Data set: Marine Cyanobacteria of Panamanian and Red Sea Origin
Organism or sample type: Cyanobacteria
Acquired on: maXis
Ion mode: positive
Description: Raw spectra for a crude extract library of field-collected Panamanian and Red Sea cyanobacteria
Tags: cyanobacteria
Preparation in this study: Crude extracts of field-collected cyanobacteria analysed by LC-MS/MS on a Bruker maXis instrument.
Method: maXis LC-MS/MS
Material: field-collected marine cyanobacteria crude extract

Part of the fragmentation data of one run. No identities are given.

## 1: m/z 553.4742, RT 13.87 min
strong (>30%): 553.481
medium (5-30%): 105.067 183.120 262.254 277.206 363.695 393.711 412.760 479.242 509.505 550.632 551.344 551.631
weak (<5%): 551.267

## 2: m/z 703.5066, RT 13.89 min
strong (>30%): 703.513
medium (5-30%): 479.261 591.388 592.391
weak (<5%): 367.135 461.253 480.269 593.391 647.450 699.571 700.581 701.532 701.575

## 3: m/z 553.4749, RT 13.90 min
strong (>30%): 550.624 553.479
medium (5-30%): 425.208 550.231 551.354 551.522 551.632 551.710
weak (<5%): 264.279

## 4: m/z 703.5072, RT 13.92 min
strong (>30%): 703.513
medium (5-30%): 479.262 591.386 592.392
weak (<5%): 367.135 461.250 480.265 535.325 593.393 699.573 700.580

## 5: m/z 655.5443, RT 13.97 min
strong (>30%): 655.546
medium (5-30%): 652.539

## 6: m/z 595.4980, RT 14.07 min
strong (>30%): 317.210 595.506
medium (5-30%): 258.198 318.215 319.216 525.281 592.403
weak (<5%): 537.391

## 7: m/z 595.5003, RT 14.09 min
strong (>30%): 317.208 595.506
medium (5-30%): 219.095 318.210 525.296
weak (<5%): 593.340

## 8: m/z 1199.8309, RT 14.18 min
strong (>30%): 537.395 538.394 685.438
medium (5-30%): 287.120 476.387 539.392 584.286 664.454 686.439 836.594 1199.848
weak (<5%): 541.391 865.538
